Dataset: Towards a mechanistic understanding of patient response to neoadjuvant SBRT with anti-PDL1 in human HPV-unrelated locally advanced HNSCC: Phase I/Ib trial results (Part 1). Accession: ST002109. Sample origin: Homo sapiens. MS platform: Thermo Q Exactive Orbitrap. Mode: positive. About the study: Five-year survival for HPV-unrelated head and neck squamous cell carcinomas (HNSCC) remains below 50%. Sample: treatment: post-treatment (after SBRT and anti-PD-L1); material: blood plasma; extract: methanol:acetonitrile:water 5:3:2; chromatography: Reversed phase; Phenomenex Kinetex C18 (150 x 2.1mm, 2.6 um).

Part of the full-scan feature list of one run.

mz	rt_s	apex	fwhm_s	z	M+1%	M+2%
69.034	56	3.8e4	51	-	-	-
637.016	56	3.7e4	3	-	-	-
75.101	56	3.6e4	13	-	-	-
374.098	56	3.4e4	2	-	-	-
287.980	56	3.4e5	9	1	9	17
157.021	56	2.6e5	9	-	-	-
262.998	56	2.2e5	9	-	-	-
166.026	56	1.6e5	7	-	-	-
87.045	56	1.1e5	53	-	-	-
145.513	56	1.0e5	7	-	-	-
252.972	56	9.2e4	11	-	-	-
235.003	56	8.6e4	9	-	-	-
281.008	56	7.9e4	10	-	-	-
127.075	56	7.1e4	3	-	-	-
269.211	56	6.0e4	65	-	-	-
256.030	56	5.2e4	12	-	-	-
482.154	56	3.9e4	21	-	-	-
329.006	56	3.8e4	6	-	-	-
221.092	56	3.3e4	10	-	-	-
225.185	56	3.0e4	6	-	-	-
131.070	56	3.0e4	15	-	-	-
101.035	56	2.7e4	2	-	-	-
255.009	57	3.3e4	6	-	-	-
154.123	57	2.9e4	5	-	-	-
182.092	57	2.6e4	3	-	-	-
165.091	58	2.6e4	3	-	-	-
243.986	58	3.1e4	5	-	-	-
80.025	58	2.7e4	10	-	-	-
107.071	58	2.8e4	6	-	-	-
159.065	58	2.6e4	2	-	-	-
134.018	59	4.7e4	6	-	-	-
121.040	59	3.8e4	6	-	-	-
240.987	59	3.4e4	5	-	-	-
119.082	59	3.3e4	5	-	-	-
113.108	59	2.9e4	2	-	-	-
236.998	59	3.8e5	10	1	7	-
315.080	59	2.5e5	10	1	11	-
272.007	59	1.6e5	9	-	-	-
745.871	59	1.6e5	5	1	18	-
262.038	59	1.0e5	5	-	-	-
69.046	59	9.7e4	51	-	-	-
276.986	59	9.6e4	8	-	-	-
181.026	59	8.7e4	12	-	-	-
172.977	59	7.3e4	34	-	-	-
140.070	59	6.9e4	3	-	-	-
447.106	59	6.7e4	4	-	-	-
127.075	59	6.0e4	7	-	-	-
313.034	59	5.8e4	14	-	-	-
226.084	59	5.6e4	8	-	-	-
307.024	59	4.4e4	9	-	-	-
318.013	59	4.1e4	6	-	-	-
271.092	59	3.6e4	7	-	-	-
699.865	59	3.5e4	8	-	-	-
184.097	59	3.3e4	43	-	-	-
135.117	59	3.0e4	13	-	-	-
172.169	59	2.6e4	2	-	-	-
128.082	60	3.1e4	31	-	-	-
200.128	60	2.5e4	2	-	-	-
218.139	60	9.6e4	8	-	-	-
116.053	60	6.6e4	51	-	-	-
164.067	60	3.5e4	19	-	-	-
281.922	60	3.4e4	9	-	-	-
335.977	60	3.2e4	5	-	-	-
83.038	60	3.0e4	3	-	-	-
112.062	60	2.7e4	5	-	-	-
129.074	61	2.8e4	6	-	-	-
237.221	61	2.8e4	4	-	-	-
111.969	61	2.5e4	4	-	-	-
100.033	61	2.8e4	5	-	-	-
828.785	62	6.6e4	10	-	-	-
154.123	62	2.8e4	7	-	-	-
102.536	62	1.1e5	7	-	-	-
324.217	62	8.8e4	40	-	-	-
100.113	62	6.1e4	37	-	-	-
109.023	62	4.1e4	39	-	-	-
139.087	62	3.7e4	50	-	-	-
188.128	62	3.5e4	29	-	-	-
100.510	62	2.9e4	3	-	-	-
212.092	62	2.7e4	2	-	-	-
159.065	62	2.6e4	3	-	-	-
174.128	62	2.4e4	4	-	-	-
172.206	63	2.7e4	6	-	-	-
116.002	63	4.2e4	43	-	-	-
117.091	64	5.2e4	12	-	-	-
104.031	65	3.5e4	17	-	-	-
229.032	65	1.1e5	5	-	-	-
779.855	65	6.8e4	14	-	-	-
161.044	65	4.7e4	6	-	-	-
143.040	65	3.7e5	38	-	-	-
373.160	65	2.0e5	10	1	16	-
224.076	65	1.1e5	5	-	-	-
70.013	65	9.2e4	44	-	-	-
89.507	65	8.2e4	36	-	-	-
95.044	65	7.2e4	28	-	-	-
207.050	65	5.7e4	5	-	-	-
189.039	65	5.5e4	6	-	-	-
196.154	65	4.2e4	35	-	-	-
244.154	65	3.6e4	13	-	-	-
247.129	65	3.4e4	3	-	-	-
211.169	65	2.9e4	5	-	-	-
